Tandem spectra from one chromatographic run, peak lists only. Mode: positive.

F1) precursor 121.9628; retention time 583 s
mz:95.0618 ab:86, mz:106.0394 ab:100

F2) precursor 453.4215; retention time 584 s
mz:91.8807 ab:7, mz:121.1025 ab:6, mz:166.1237 ab:4, mz:171.0168 ab:6, mz:171.1953 ab:7, mz:181.0281 ab:6, mz:185.0320 ab:3, mz:187.0402 ab:9, mz:216.9175 ab:6, mz:218.9158 ab:5, mz:218.9982 ab:6, mz:256.9595 ab:4, mz:259.2017 ab:5, mz:270.3201 ab:4, mz:329.1438 ab:7, mz:368.3200 ab:4, mz:411.2466 ab:6, mz:413.3806 ab:5, mz:424.2941 ab:4, mz:436.4008 ab:7, mz:437.4040 ab:3, mz:451.2294 ab:6, mz:451.3327 ab:3, mz:453.4210 ab:100

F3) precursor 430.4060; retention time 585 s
mz:90.9756 ab:16, mz:121.1017 ab:9, mz:158.9651 ab:45, mz:161.1357 ab:4, mz:163.1143 ab:5, mz:173.9942 ab:4, mz:184.8905 ab:6, mz:191.1071 ab:5, mz:191.9073 ab:3, mz:195.1762 ab:4, mz:201.1257 ab:5, mz:226.9520 ab:100, mz:227.9506 ab:4, mz:249.2015 ab:3, mz:280.8715 ab:4, mz:303.9546 ab:5, mz:318.2741 ab:4, mz:370.3023 ab:4, mz:374.9266 ab:3, mz:375.8266 ab:4, mz:420.2929 ab:3, mz:428.2227 ab:7, mz:428.3037 ab:6, mz:430.4038 ab:97

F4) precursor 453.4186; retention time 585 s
mz:80.9471 ab:6, mz:82.9453 ab:6, mz:90.9775 ab:4, mz:121.0618 ab:4, mz:123.0970 ab:3, mz:146.9217 ab:6, mz:162.0693 ab:4, mz:216.9218 ab:4, mz:226.9392 ab:4, mz:229.9275 ab:5, mz:248.8954 ab:4, mz:277.1248 ab:4, mz:284.7807 ab:3, mz:287.0099 ab:3, mz:315.1964 ab:5, mz:325.2592 ab:3, mz:349.2474 ab:5, mz:359.2238 ab:4, mz:365.1046 ab:4, mz:367.1960 ab:5, mz:385.1002 ab:3, mz:387.9713 ab:6, mz:393.2193 ab:4, mz:425.0323 ab:3, mz:451.2708 ab:17, mz:453.4197 ab:100

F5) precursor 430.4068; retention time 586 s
mz:90.9769 ab:28, mz:109.1005 ab:3, mz:125.0655 ab:3, mz:135.1176 ab:7, mz:147.1155 ab:6, mz:157.0923 ab:4, mz:158.9643 ab:23, mz:179.1167 ab:3, mz:191.1074 ab:5, mz:226.8956 ab:3, mz:226.9519 ab:99, mz:230.0144 ab:3, mz:261.0343 ab:3, mz:296.9905 ab:3, mz:341.1107 ab:3, mz:362.9241 ab:6, mz:373.0175 ab:4, mz:397.3817 ab:5, mz:430.4052 ab:100

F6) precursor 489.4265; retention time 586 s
mz:90.9769 ab:7, mz:135.0022 ab:10, mz:153.1198 ab:11, mz:176.0341 ab:6, mz:184.8843 ab:6, mz:184.9865 ab:6, mz:200.9559 ab:6, mz:216.9258 ab:20, mz:226.9500 ab:14, mz:228.0628 ab:7, mz:243.1125 ab:5, mz:255.0321 ab:7, mz:279.1615 ab:7, mz:284.9114 ab:5, mz:289.0075 ab:5, mz:340.1217 ab:5, mz:350.9711 ab:6, mz:352.8030 ab:11, mz:352.8991 ab:16, mz:354.8894 ab:7, mz:400.9995 ab:5, mz:420.8864 ab:14, mz:420.9800 ab:6, mz:447.9658 ab:8, mz:487.2019 ab:7, mz:487.3601 ab:35, mz:487.4024 ab:15, mz:489.4311 ab:100

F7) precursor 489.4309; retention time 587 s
mz:80.9481 ab:7, mz:90.9748 ab:7, mz:111.1153 ab:4, mz:158.9667 ab:3, mz:167.1066 ab:4, mz:183.0639 ab:3, mz:185.0921 ab:3, mz:216.9268 ab:21, mz:217.0840 ab:3, mz:219.0464 ab:4, mz:226.9533 ab:15, mz:243.9425 ab:3, mz:244.9574 ab:4, mz:252.8791 ab:3, mz:286.0782 ab:4, mz:302.8196 ab:3, mz:309.8259 ab:4, mz:321.2502 ab:3, mz:352.8023 ab:4, mz:352.8946 ab:3, mz:354.9732 ab:3, mz:364.1841 ab:3, mz:378.9773 ab:4, mz:420.8867 ab:7, mz:447.0158 ab:3, mz:455.2087 ab:4, mz:487.3571 ab:20, mz:489.4274 ab:100

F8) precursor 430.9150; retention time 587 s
mz:90.9762 ab:47, mz:133.1097 ab:5, mz:135.1195 ab:12, mz:136.0803 ab:5, mz:149.1421 ab:7, mz:156.0062 ab:7, mz:158.9653 ab:10, mz:184.8911 ab:6, mz:190.0177 ab:7, mz:193.1978 ab:5, mz:215.1821 ab:5, mz:217.0354 ab:6, mz:219.1381 ab:5, mz:220.0697 ab:7, mz:226.9136 ab:8, mz:226.9543 ab:100, mz:227.9657 ab:8, mz:235.0025 ab:6, mz:274.2559 ab:5, mz:315.9622 ab:5, mz:360.9967 ab:5, mz:361.9549 ab:5, mz:364.9878 ab:9, mz:366.9776 ab:7, mz:428.3108 ab:8, mz:429.1962 ab:5, mz:429.2832 ab:11, mz:429.3276 ab:11

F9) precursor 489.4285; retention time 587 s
mz:90.8692 ab:4, mz:90.9772 ab:8, mz:158.9695 ab:9, mz:169.0142 ab:5, mz:191.1771 ab:3, mz:196.1400 ab:7, mz:216.9293 ab:11, mz:217.8407 ab:4, mz:218.9280 ab:4, mz:226.9556 ab:7, mz:228.9613 ab:4, mz:249.1118 ab:4, mz:254.0460 ab:4, mz:296.9927 ab:3, mz:302.8286 ab:4, mz:325.1354 ab:3, mz:352.8116 ab:3, mz:353.8049 ab:6, mz:353.8823 ab:3, mz:353.9288 ab:4, mz:376.8258 ab:3, mz:418.9996 ab:5, mz:420.8189 ab:4, mz:422.9915 ab:4, mz:466.9936 ab:4, mz:487.3211 ab:5, mz:487.3569 ab:19, mz:489.4282 ab:100

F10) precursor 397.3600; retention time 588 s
mz:90.9772 ab:100, mz:100.9541 ab:7, mz:111.1136 ab:12, mz:116.9730 ab:8, mz:147.1195 ab:8, mz:158.9632 ab:43, mz:172.1001 ab:9, mz:175.1435 ab:9, mz:185.1093 ab:8, mz:186.1234 ab:9, mz:187.1286 ab:21, mz:195.0951 ab:10, mz:200.1407 ab:8, mz:213.1420 ab:10, mz:226.9297 ab:22, mz:226.9545 ab:46, mz:235.1745 ab:7, mz:252.1214 ab:8, mz:255.1005 ab:7, mz:326.2668 ab:9, mz:328.1497 ab:8, mz:335.1360 ab:11, mz:337.2375 ab:12, mz:341.1636 ab:9, mz:352.8083 ab:9, mz:353.8213 ab:7, mz:378.2043 ab:7, mz:397.3618 ab:66

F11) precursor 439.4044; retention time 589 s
mz:89.0584 ab:6, mz:90.9761 ab:6, mz:128.0788 ab:5, mz:134.0177 ab:5, mz:135.0037 ab:6, mz:170.0327 ab:5, mz:175.9478 ab:5, mz:203.1280 ab:10, mz:204.0570 ab:7, mz:204.9877 ab:8, mz:234.0244 ab:9, mz:268.9203 ab:4, mz:286.9865 ab:5, mz:291.9408 ab:4, mz:304.9711 ab:7, mz:311.2518 ab:5, mz:312.2634 ab:6, mz:368.9668 ab:6, mz:369.9656 ab:4, mz:372.9799 ab:4, mz:373.1281 ab:5, mz:377.2176 ab:5, mz:377.2837 ab:8, mz:391.0592 ab:5, mz:437.2380 ab:6, mz:437.4252 ab:5, mz:437.4938 ab:5, mz:439.4091 ab:100

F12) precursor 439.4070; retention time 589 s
mz:85.1032 ab:5, mz:135.0054 ab:9, mz:137.1089 ab:6, mz:155.9595 ab:6, mz:160.9724 ab:7, mz:185.8700 ab:5, mz:200.9765 ab:5, mz:216.9281 ab:9, mz:226.9487 ab:6, mz:233.0291 ab:5, mz:234.0373 ab:7, mz:294.9544 ab:7, mz:301.2181 ab:5, mz:304.9761 ab:5, mz:326.9685 ab:5, mz:351.2161 ab:7, mz:363.1916 ab:10, mz:368.9840 ab:5, mz:371.1681 ab:4, mz:371.2074 ab:5, mz:372.1359 ab:5, mz:389.1881 ab:6, mz:396.9291 ab:6, mz:400.2177 ab:7, mz:400.9825 ab:6, mz:427.4641 ab:6, mz:436.3905 ab:6, mz:439.4052 ab:100

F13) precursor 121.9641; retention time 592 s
mz:94.0636 ab:7, mz:119.9706 ab:9, mz:121.9659 ab:100

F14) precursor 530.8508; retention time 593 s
mz:90.9784 ab:9, mz:158.9656 ab:20, mz:182.0635 ab:3, mz:184.8591 ab:3, mz:190.0455 ab:3, mz:217.8398 ab:4, mz:226.9520 ab:100, mz:227.9501 ab:4, mz:228.9605 ab:3, mz:256.9596 ab:4, mz:257.1008 ab:4, mz:259.9967 ab:3, mz:260.9251 ab:3, mz:282.2748 ab:3, mz:326.9695 ab:4, mz:362.8592 ab:3, mz:362.9377 ab:3, mz:363.0036 ab:4, mz:406.0843 ab:4, mz:528.0336 ab:4, mz:528.4119 ab:3

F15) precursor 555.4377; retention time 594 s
mz:140.0702 ab:8, mz:150.9985 ab:11, mz:174.9636 ab:8, mz:175.1512 ab:7, mz:207.1005 ab:15, mz:218.8751 ab:8, mz:218.9179 ab:9, mz:226.9547 ab:9, mz:238.9174 ab:7, mz:266.2776 ab:11, mz:269.2943 ab:8, mz:299.1435 ab:10, mz:299.1965 ab:49, mz:300.8318 ab:8, mz:301.2157 ab:33, mz:312.2483 ab:8, mz:316.3292 ab:8, mz:372.9603 ab:9, mz:420.8014 ab:11, mz:421.0593 ab:9, mz:551.6288 ab:30, mz:552.3539 ab:9, mz:552.6274 ab:54, mz:553.3491 ab:30, mz:553.4464 ab:14, mz:553.7392 ab:8, mz:553.8479 ab:33, mz:555.4407 ab:100

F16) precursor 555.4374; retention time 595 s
mz:90.9792 ab:11, mz:148.9359 ab:6, mz:158.9530 ab:5, mz:184.8965 ab:7, mz:211.0126 ab:7, mz:211.0996 ab:6, mz:216.9280 ab:16, mz:218.9218 ab:6, mz:226.9493 ab:10, mz:229.2157 ab:5, mz:232.0977 ab:6, mz:237.2460 ab:11, mz:284.9104 ab:7, mz:299.1981 ab:27, mz:299.3560 ab:7, mz:300.2047 ab:9, mz:301.2120 ab:6, mz:301.2908 ab:5, mz:317.1282 ab:6, mz:391.2281 ab:6, mz:418.9543 ab:7, mz:418.9990 ab:7, mz:490.0123 ab:6, mz:551.6310 ab:8, mz:552.6343 ab:54, mz:553.3585 ab:20, mz:553.6411 ab:11, mz:555.4376 ab:100

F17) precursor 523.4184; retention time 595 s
mz:80.9473 ab:14, mz:82.9435 ab:16, mz:87.9757 ab:19, mz:90.9753 ab:31, mz:104.0047 ab:14, mz:176.1148 ab:17, mz:181.0238 ab:14, mz:184.8925 ab:15, mz:185.8886 ab:14, mz:187.1139 ab:13, mz:190.9733 ab:18, mz:216.9161 ab:36, mz:218.9183 ab:28, mz:226.9620 ab:17, mz:248.2166 ab:12, mz:252.8786 ab:12, mz:263.1620 ab:12, mz:281.1788 ab:14, mz:295.1552 ab:23, mz:299.3569 ab:19, mz:320.8623 ab:30, mz:323.1626 ab:13, mz:388.8462 ab:19, mz:483.9560 ab:19, mz:499.4192 ab:14, mz:521.3446 ab:13, mz:521.4747 ab:14, mz:523.4201 ab:100

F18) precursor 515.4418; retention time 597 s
mz:86.1000 ab:8, mz:144.9351 ab:4, mz:147.0390 ab:5, mz:148.0035 ab:5, mz:226.9565 ab:9, mz:249.0092 ab:5, mz:249.7701 ab:6, mz:262.9756 ab:4, mz:283.2589 ab:5, mz:311.1481 ab:6, mz:312.9193 ab:5, mz:320.0471 ab:5, mz:323.2858 ab:8, mz:378.9966 ab:4, mz:379.1679 ab:6, mz:381.0020 ab:4, mz:381.7943 ab:4, mz:383.0074 ab:9, mz:399.9325 ab:5, mz:411.3004 ab:4, mz:446.1793 ab:9, mz:448.8589 ab:6, mz:470.8616 ab:7, mz:470.9539 ab:5, mz:513.3851 ab:18, mz:513.4815 ab:9, mz:513.5411 ab:6, mz:515.4427 ab:100

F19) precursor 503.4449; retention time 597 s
mz:81.0699 ab:5, mz:114.9576 ab:5, mz:128.9900 ab:6, mz:130.9908 ab:6, mz:161.0233 ab:6, mz:178.0501 ab:4, mz:191.0024 ab:5, mz:200.9512 ab:15, mz:216.9334 ab:7, mz:221.1517 ab:4, mz:226.9582 ab:6, mz:265.9664 ab:10, mz:269.0019 ab:5, mz:276.9499 ab:4, mz:302.9709 ab:5, mz:320.8616 ab:6, mz:337.1560 ab:6, mz:369.3398 ab:5, mz:370.7946 ab:6, mz:432.9631 ab:5, mz:437.2425 ab:4, mz:500.3822 ab:4, mz:501.2690 ab:7, mz:501.3351 ab:10, mz:501.4402 ab:10, mz:501.5163 ab:7, mz:501.8332 ab:6, mz:503.4443 ab:100

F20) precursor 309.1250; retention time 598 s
mz:86.9909 ab:51, mz:90.9747 ab:100, mz:91.9825 ab:32, mz:172.9692 ab:47, mz:242.0477 ab:35, mz:242.8461 ab:40, mz:247.1579 ab:53, mz:306.0132 ab:56, mz:307.1113 ab:37, mz:307.1441 ab:74, mz:307.1901 ab:30, mz:307.2320 ab:58

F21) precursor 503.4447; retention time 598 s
mz:122.9344 ab:3, mz:158.9680 ab:3, mz:216.9244 ab:3, mz:226.9538 ab:5, mz:228.9617 ab:2, mz:247.1066 ab:2, mz:285.2708 ab:3, mz:305.2492 ab:5, mz:320.8679 ab:3, mz:336.9831 ab:3, mz:365.1387 ab:2, mz:372.9490 ab:3, mz:379.2032 ab:3, mz:388.8578 ab:3, mz:434.9627 ab:3, mz:436.9754 ab:4, mz:437.2325 ab:2, mz:439.1554 ab:3, mz:440.1341 ab:3, mz:448.2636 ab:2, mz:457.2894 ab:4, mz:487.7279 ab:4, mz:500.4891 ab:3, mz:501.2656 ab:4, mz:501.3289 ab:6, mz:501.3688 ab:4, mz:501.4272 ab:6, mz:503.4451 ab:100

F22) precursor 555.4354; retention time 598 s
mz:90.9758 ab:5, mz:138.0850 ab:5, mz:158.9638 ab:6, mz:221.0446 ab:5, mz:283.2610 ab:5, mz:299.1942 ab:34, mz:299.3434 ab:4, mz:300.2091 ab:7, mz:301.2119 ab:19, mz:349.1914 ab:4, mz:402.0942 ab:5, mz:411.9831 ab:4, mz:421.2719 ab:4, mz:486.9754 ab:5, mz:487.0247 ab:4, mz:505.1854 ab:5, mz:534.5226 ab:5, mz:551.6370 ab:11, mz:552.5205 ab:5, mz:552.5699 ab:7, mz:552.6382 ab:32, mz:553.3539 ab:17, mz:553.5241 ab:5, mz:553.6329 ab:7, mz:553.6598 ab:6, mz:553.7510 ab:5, mz:553.8622 ab:5, mz:555.4382 ab:100

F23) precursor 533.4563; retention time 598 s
mz:90.9758 ab:32, mz:91.9833 ab:9, mz:101.0684 ab:9, mz:153.1283 ab:8, mz:158.9422 ab:8, mz:158.9673 ab:14, mz:159.0779 ab:8, mz:173.1185 ab:9, mz:226.9526 ab:100, mz:229.1272 ab:10, mz:253.0491 ab:12, mz:265.2605 ab:9, mz:277.2201 ab:8, mz:306.0066 ab:9, mz:352.7848 ab:10, mz:373.2155 ab:7, mz:394.9360 ab:11, mz:398.0087 ab:8, mz:422.9530 ab:13, mz:433.2539 ab:11, mz:449.2627 ab:9, mz:492.9950 ab:10, mz:514.4559 ab:10, mz:531.3415 ab:24, mz:531.3947 ab:41, mz:531.4459 ab:9, mz:531.4863 ab:12, mz:533.4596 ab:89

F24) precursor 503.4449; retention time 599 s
mz:90.9611 ab:2, mz:123.0352 ab:2, mz:158.9644 ab:3, mz:169.0773 ab:2, mz:175.0362 ab:2, mz:252.8705 ab:3, mz:268.9758 ab:2, mz:320.8709 ab:3, mz:331.1592 ab:2, mz:337.0108 ab:2, mz:365.0231 ab:3, mz:371.1674 ab:2, mz:388.8469 ab:5, mz:425.2136 ab:2, mz:431.2281 ab:2, mz:434.3362 ab:2, mz:436.9760 ab:2, mz:437.0122 ab:4, mz:445.3170 ab:2, mz:454.8509 ab:2, mz:455.1223 ab:3, mz:474.5030 ab:2, mz:496.1195 ab:2, mz:501.2544 ab:2, mz:501.3773 ab:6, mz:501.4304 ab:6, mz:501.8102 ab:2, mz:503.4431 ab:100

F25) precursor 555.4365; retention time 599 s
mz:80.9504 ab:3, mz:152.0831 ab:3, mz:158.9657 ab:5, mz:216.9118 ab:3, mz:237.2315 ab:3, mz:268.2633 ab:3, mz:293.1736 ab:2, mz:299.1957 ab:30, mz:300.1977 ab:8, mz:301.2138 ab:49, mz:302.1790 ab:3, mz:438.9478 ab:3, mz:490.9857 ab:3, mz:512.9754 ab:3, mz:516.5122 ab:3, mz:519.3204 ab:3, mz:520.1671 ab:3, mz:530.0322 ab:3, mz:535.5220 ab:4, mz:536.5282 ab:4, mz:551.6219 ab:6, mz:552.6349 ab:13, mz:552.6835 ab:4, mz:553.2981 ab:5, mz:553.3539 ab:10, mz:553.6458 ab:5, mz:553.8453 ab:5, mz:555.4327 ab:100

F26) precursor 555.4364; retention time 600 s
mz:80.9471 ab:5, mz:109.9663 ab:6, mz:158.9635 ab:12, mz:184.9919 ab:5, mz:203.1268 ab:5, mz:216.9233 ab:7, mz:226.9508 ab:10, mz:282.2887 ab:6, mz:283.2837 ab:7, mz:284.8079 ab:6, mz:299.1969 ab:68, mz:300.1833 ab:5, mz:301.2135 ab:36, mz:302.2186 ab:6, mz:319.2237 ab:5, mz:327.2224 ab:11, mz:352.8927 ab:7, mz:420.7957 ab:6, mz:446.9842 ab:7, mz:487.0225 ab:5, mz:546.6214 ab:6, mz:551.6319 ab:14, mz:552.4595 ab:5, mz:552.6394 ab:31, mz:553.2542 ab:8, mz:553.8695 ab:5, mz:553.9078 ab:12, mz:555.4367 ab:100

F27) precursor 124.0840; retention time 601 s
mz:83.0603 ab:5, mz:89.8679 ab:1, mz:124.0864 ab:100

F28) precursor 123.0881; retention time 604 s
mz:83.0610 ab:100

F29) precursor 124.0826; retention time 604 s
mz:83.0621 ab:100

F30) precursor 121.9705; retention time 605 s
mz:95.0399 ab:100

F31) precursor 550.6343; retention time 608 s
mz:82.9439 ab:1, mz:90.9783 ab:1, mz:108.9493 ab:2, mz:114.8446 ab:2, mz:132.9867 ab:2, mz:134.1108 ab:1, mz:184.9846 ab:2, mz:222.1631 ab:2, mz:226.9589 ab:1, mz:259.8300 ab:2, mz:268.2998 ab:2, mz:296.2669 ab:1, mz:296.3275 ab:1, mz:298.3479 ab:14, mz:298.9197 ab:1, mz:299.3481 ab:6, mz:310.9215 ab:1, mz:342.0585 ab:1, mz:371.2202 ab:1, mz:413.2586 ab:1, mz:417.1129 ab:1, mz:468.9985 ab:1, mz:484.8885 ab:1, mz:501.4321 ab:2, mz:512.9855 ab:2, mz:547.4741 ab:3, mz:548.2786 ab:1, mz:550.6276 ab:100

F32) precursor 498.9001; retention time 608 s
mz:79.0529 ab:7, mz:90.9754 ab:35, mz:132.0828 ab:7, mz:137.1363 ab:8, mz:147.1172 ab:7, mz:159.9767 ab:10, mz:184.8893 ab:7, mz:189.1684 ab:7, mz:225.2391 ab:8, mz:226.2248 ab:7, mz:226.9525 ab:100, mz:252.8855 ab:10, mz:271.1949 ab:8, mz:271.2285 ab:36, mz:272.2332 ab:9, mz:290.2087 ab:9, mz:294.9450 ab:12, mz:297.0519 ab:8, mz:305.0341 ab:14, mz:318.9778 ab:7, mz:362.9297 ab:22, mz:401.4807 ab:10, mz:413.3340 ab:9, mz:456.9348 ab:8, mz:461.0308 ab:7, mz:472.1124 ab:7, mz:481.4590 ab:8, mz:496.8312 ab:8

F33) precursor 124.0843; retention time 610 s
mz:82.9378 ab:1, mz:83.0611 ab:1, mz:107.0616 ab:2, mz:124.0869 ab:100

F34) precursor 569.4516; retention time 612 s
mz:90.9770 ab:16, mz:158.9626 ab:41, mz:164.9980 ab:8, mz:200.9555 ab:22, mz:209.0815 ab:10, mz:226.9485 ab:58, mz:272.1700 ab:12, mz:282.3192 ab:10, mz:287.2000 ab:19, mz:294.9408 ab:29, mz:299.1964 ab:50, mz:300.2027 ab:14, mz:300.2763 ab:10, mz:314.2083 ab:12, mz:315.1805 ab:8, mz:315.2322 ab:20, mz:316.2346 ab:9, mz:327.2052 ab:11, mz:327.2297 ab:17, mz:336.8137 ab:8, mz:362.8757 ab:10, mz:362.9332 ab:32, mz:366.9535 ab:7, mz:430.9180 ab:26, mz:457.9482 ab:10, mz:566.9597 ab:9, mz:567.4506 ab:11, mz:569.4528 ab:100

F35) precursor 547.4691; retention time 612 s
mz:81.0697 ab:18, mz:90.9748 ab:16, mz:107.9645 ab:14, mz:158.9630 ab:29, mz:226.9478 ab:29, mz:239.0852 ab:15, mz:241.0079 ab:15, mz:242.8929 ab:17, mz:244.0991 ab:15, mz:256.2684 ab:18, mz:264.1884 ab:17, mz:278.2864 ab:27, mz:298.2764 ab:15, mz:298.3267 ab:27, mz:299.3527 ab:34, mz:344.2274 ab:14, mz:408.9676 ab:35, mz:411.9927 ab:16, mz:431.8735 ab:27, mz:439.2827 ab:16, mz:453.8515 ab:16, mz:464.9756 ab:14, mz:478.9594 ab:17, mz:482.2211 ab:16, mz:491.1650 ab:19, mz:501.9211 ab:16, mz:545.3542 ab:19, mz:547.4679 ab:100

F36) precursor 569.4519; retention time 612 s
mz:90.9735 ab:12, mz:154.9750 ab:4, mz:200.9501 ab:7, mz:216.9247 ab:4, mz:225.9451 ab:7, mz:226.9169 ab:6, mz:226.9513 ab:37, mz:287.1999 ab:12, mz:295.8955 ab:4, mz:299.1944 ab:31, mz:315.1572 ab:5, mz:315.1940 ab:5, mz:315.2310 ab:22, mz:317.8700 ab:6, mz:327.2262 ab:9, mz:328.2286 ab:10, mz:336.9238 ab:4, mz:362.9256 ab:20, mz:412.3023 ab:5, mz:430.9123 ab:20, mz:432.7418 ab:5, mz:436.9687 ab:5, mz:485.7488 ab:5, mz:504.4536 ab:4, mz:525.8765 ab:4, mz:567.2891 ab:5, mz:567.5197 ab:5, mz:569.4512 ab:100

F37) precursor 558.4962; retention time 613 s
mz:105.0036 ab:33, mz:123.0423 ab:29, mz:158.9640 ab:27, mz:216.9245 ab:46, mz:218.9255 ab:30, mz:226.9443 ab:85, mz:226.9593 ab:89, mz:258.0796 ab:30, mz:262.9140 ab:26, mz:285.9182 ab:37, mz:289.1619 ab:29, mz:295.0030 ab:28, mz:303.3057 ab:26, mz:309.1250 ab:28, mz:312.8894 ab:25, mz:320.8602 ab:25, mz:324.2016 ab:29, mz:352.8885 ab:34, mz:354.8062 ab:28, mz:357.9488 ab:29, mz:393.0088 ab:46, mz:420.9510 ab:31, mz:421.2572 ab:27, mz:515.3190 ab:32, mz:537.5515 ab:78, mz:555.4463 ab:46, mz:556.4414 ab:47, mz:558.4938 ab:100

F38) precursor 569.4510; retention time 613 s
mz:158.9622 ab:20, mz:200.9558 ab:7, mz:222.1519 ab:6, mz:226.9049 ab:5, mz:226.9527 ab:68, mz:276.9577 ab:9, mz:283.2720 ab:6, mz:287.1956 ab:7, mz:294.9446 ab:6, mz:295.1434 ab:5, mz:299.1955 ab:15, mz:311.3013 ab:7, mz:319.0574 ab:5, mz:327.2296 ab:26, mz:328.2325 ab:5, mz:336.9264 ab:6, mz:362.9279 ab:29, mz:391.9243 ab:5, mz:429.3205 ab:5, mz:433.8852 ab:5, mz:486.9801 ab:6, mz:505.0194 ab:8, mz:531.4572 ab:6, mz:567.3777 ab:6, mz:567.4623 ab:5, mz:567.5008 ab:5, mz:567.5652 ab:9, mz:569.4536 ab:100

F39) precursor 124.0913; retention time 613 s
mz:83.0584 ab:1, mz:97.0842 ab:2, mz:107.0590 ab:1, mz:124.0875 ab:100

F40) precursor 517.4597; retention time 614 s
mz:90.9756 ab:13, mz:202.9014 ab:7, mz:210.2251 ab:10, mz:215.0591 ab:8, mz:226.9561 ab:13, mz:226.9828 ab:8, mz:229.0880 ab:9, mz:243.9420 ab:22, mz:266.9427 ab:7, mz:267.1283 ab:10, mz:284.9720 ab:7, mz:312.0330 ab:10, mz:322.9891 ab:7, mz:323.1591 ab:13, mz:335.1166 ab:7, mz:351.1786 ab:7, mz:352.9309 ab:12, mz:379.9098 ab:10, mz:379.9740 ab:9, mz:381.9960 ab:8, mz:383.1670 ab:7, mz:384.0308 ab:8, mz:385.1010 ab:9, mz:445.9849 ab:9, mz:446.1697 ab:9, mz:515.3397 ab:16, mz:515.4408 ab:7, mz:517.4605 ab:100

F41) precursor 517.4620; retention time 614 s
mz:90.9755 ab:13, mz:148.9342 ab:4, mz:182.0204 ab:6, mz:184.8884 ab:10, mz:191.9026 ab:4, mz:211.0954 ab:5, mz:213.0365 ab:5, mz:216.9246 ab:7, mz:226.9514 ab:18, mz:227.9608 ab:5, mz:260.1718 ab:5, mz:320.8658 ab:5, mz:344.9334 ab:5, mz:353.0580 ab:5, mz:366.8686 ab:5, mz:366.9627 ab:5, mz:379.9216 ab:9, mz:384.9720 ab:7, mz:385.9886 ab:5, mz:447.3033 ab:5, mz:448.9767 ab:10, mz:450.9875 ab:11, mz:469.9890 ab:5, mz:476.9440 ab:5, mz:478.9975 ab:7, mz:515.0284 ab:8, mz:515.3508 ab:37, mz:517.4594 ab:100

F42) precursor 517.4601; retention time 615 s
mz:90.9754 ab:8, mz:107.9621 ab:8, mz:109.1022 ab:7, mz:128.9542 ab:6, mz:141.0605 ab:7, mz:158.9628 ab:19, mz:197.2064 ab:9, mz:216.9044 ab:14, mz:226.9572 ab:15, mz:244.9401 ab:7, mz:247.2174 ab:6, mz:252.8815 ab:7, mz:279.1850 ab:11, mz:284.0190 ab:7, mz:303.0396 ab:8, mz:312.9941 ab:6, mz:315.1621 ab:7, mz:317.0938 ab:8, mz:341.0119 ab:9, mz:382.1173 ab:7, mz:382.9951 ab:7, mz:451.9874 ab:6, mz:458.9855 ab:6, mz:495.8033 ab:7, mz:515.3165 ab:22, mz:515.3596 ab:21, mz:515.5159 ab:15, mz:517.4600 ab:100

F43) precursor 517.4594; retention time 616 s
mz:123.0440 ab:5, mz:132.9655 ab:4, mz:148.0379 ab:5, mz:158.9609 ab:5, mz:175.0550 ab:4, mz:180.9582 ab:3, mz:190.9042 ab:5, mz:216.9300 ab:7, mz:226.9568 ab:16, mz:248.9383 ab:3, mz:261.1760 ab:5, mz:264.9775 ab:4, mz:290.9312 ab:6, mz:298.3459 ab:3, mz:320.8564 ab:3, mz:334.0524 ab:3, mz:362.9319 ab:4, mz:373.3250 ab:3, mz:379.0069 ab:5, mz:390.9493 ab:4, mz:400.1556 ab:3, mz:411.2656 ab:4, mz:450.9944 ab:3, mz:477.0458 ab:4, mz:501.1374 ab:4, mz:515.3279 ab:17, mz:515.3669 ab:17, mz:517.4628 ab:100

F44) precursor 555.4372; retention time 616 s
mz:90.9760 ab:9, mz:158.9666 ab:14, mz:213.1648 ab:12, mz:214.1717 ab:8, mz:216.9407 ab:16, mz:226.9503 ab:13, mz:287.1967 ab:64, mz:288.2013 ab:25, mz:298.3120 ab:17, mz:317.0085 ab:11, mz:317.2082 ab:13, mz:352.9041 ab:11, mz:356.0132 ab:10, mz:416.9062 ab:8, mz:418.9733 ab:9, mz:496.3274 ab:9, mz:514.9919 ab:9, mz:536.5391 ab:42, mz:539.5397 ab:11, mz:551.6115 ab:9, mz:551.6365 ab:13, mz:551.9107 ab:10, mz:552.5926 ab:10, mz:552.6375 ab:47, mz:552.9702 ab:11, mz:553.2868 ab:10, mz:553.8332 ab:10, mz:555.4352 ab:100

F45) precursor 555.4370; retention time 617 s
mz:148.9807 ab:5, mz:151.9909 ab:5, mz:200.0908 ab:5, mz:216.9184 ab:10, mz:226.9554 ab:12, mz:254.2895 ab:10, mz:256.2628 ab:10, mz:266.2921 ab:8, mz:280.2963 ab:10, mz:282.9755 ab:6, mz:287.1983 ab:43, mz:288.2033 ab:6, mz:291.1198 ab:5, mz:295.9022 ab:7, mz:298.3123 ab:7, mz:313.2079 ab:9, mz:319.0563 ab:5, mz:352.9698 ab:5, mz:420.8811 ab:6, mz:536.5425 ab:23, mz:537.5581 ab:5, mz:543.2469 ab:5, mz:552.6399 ab:33, mz:553.2908 ab:8, mz:553.3540 ab:10, mz:553.6397 ab:20, mz:553.8408 ab:16, mz:555.4385 ab:100

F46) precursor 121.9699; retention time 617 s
mz:80.9395 ab:70, mz:82.0661 ab:100, mz:105.0672 ab:85

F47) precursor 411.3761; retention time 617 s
mz:80.9561 ab:9, mz:90.9753 ab:4, mz:164.9468 ab:5, mz:172.0996 ab:5, mz:173.1037 ab:8, mz:175.9520 ab:4, mz:185.1443 ab:7, mz:187.1207 ab:12, mz:188.1139 ab:7, mz:199.1125 ab:5, mz:239.0865 ab:6, mz:243.9482 ab:5, mz:249.1544 ab:4, mz:312.2614 ab:8, mz:323.0151 ab:5, mz:341.2237 ab:7, mz:342.1909 ab:5, mz:343.2177 ab:10, mz:345.2322 ab:11, mz:349.2020 ab:4, mz:371.1548 ab:7, mz:377.2915 ab:4, mz:404.0226 ab:5, mz:409.0135 ab:6, mz:409.1808 ab:6, mz:409.2075 ab:5, mz:409.4091 ab:4, mz:411.3771 ab:100

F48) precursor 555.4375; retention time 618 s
mz:101.0683 ab:5, mz:141.1311 ab:5, mz:191.1011 ab:4, mz:226.9424 ab:6, mz:238.2535 ab:5, mz:256.2657 ab:5, mz:270.2245 ab:4, mz:270.8432 ab:4, mz:280.3064 ab:5, mz:287.1973 ab:68, mz:288.1935 ab:11, mz:290.2101 ab:5, mz:291.0157 ab:4, mz:298.3130 ab:8, mz:299.3723 ab:4, mz:313.2291 ab:7, mz:315.8643 ab:5, mz:317.2956 ab:4, mz:511.4172 ab:4, mz:536.5351 ab:24, mz:537.5529 ab:5, mz:551.6196 ab:4, mz:552.6400 ab:24, mz:553.2964 ab:7, mz:553.3293 ab:6, mz:553.6314 ab:7, mz:553.8511 ab:13, mz:555.4370 ab:100

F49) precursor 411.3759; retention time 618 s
mz:105.0527 ab:7, mz:107.9667 ab:5, mz:131.0728 ab:6, mz:172.1091 ab:4, mz:172.9856 ab:10, mz:173.1023 ab:5, mz:175.1607 ab:7, mz:179.1034 ab:5, mz:180.9984 ab:4, mz:181.0807 ab:5, mz:186.1210 ab:8, mz:187.1248 ab:27, mz:188.1247 ab:14, mz:199.1205 ab:7, mz:201.1414 ab:13, mz:213.1403 ab:13, mz:274.9528 ab:5, mz:275.0586 ab:5, mz:276.9392 ab:7, mz:280.9724 ab:5, mz:340.9585 ab:5, mz:344.2369 ab:7, mz:369.3885 ab:5, mz:386.2108 ab:5, mz:396.3673 ab:5, mz:409.2198 ab:9, mz:409.2727 ab:6, mz:411.3776 ab:100

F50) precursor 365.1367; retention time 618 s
mz:90.9768 ab:100, mz:91.9780 ab:8, mz:158.9661 ab:73, mz:179.1014 ab:8, mz:191.0673 ab:7, mz:207.1746 ab:6, mz:226.9517 ab:37, mz:243.0971 ab:8, mz:252.8795 ab:9, mz:262.9723 ab:6, mz:365.1345 ab:93

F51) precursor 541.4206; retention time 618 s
mz:90.9725 ab:5, mz:135.0049 ab:8, mz:195.9676 ab:5, mz:204.9853 ab:5, mz:207.1555 ab:5, mz:226.9334 ab:7, mz:226.9553 ab:5, mz:237.1172 ab:7, mz:245.0772 ab:6, mz:283.2215 ab:7, mz:287.1996 ab:25, mz:288.2082 ab:9, mz:296.2207 ab:5, mz:317.2923 ab:5, mz:331.8736 ab:5, mz:338.9836 ab:6, mz:360.0865 ab:4, mz:369.2226 ab:4, mz:438.8719 ab:8, mz:471.3192 ab:5, mz:472.9058 ab:4, mz:472.9616 ab:5, mz:494.4560 ab:4, mz:521.4847 ab:5, mz:539.4200 ab:5, mz:539.5923 ab:5, mz:539.8009 ab:4, mz:541.4234 ab:100

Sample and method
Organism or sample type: Homo sapiens
Acquired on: impact
Study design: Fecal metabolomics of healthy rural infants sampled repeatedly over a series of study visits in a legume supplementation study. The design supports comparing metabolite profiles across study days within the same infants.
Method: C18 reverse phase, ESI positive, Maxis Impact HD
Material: feces
Time: day 18
Clinical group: healthy
Extract: ethanol-water (9:1)
Data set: Malawi Legume Study
Accession: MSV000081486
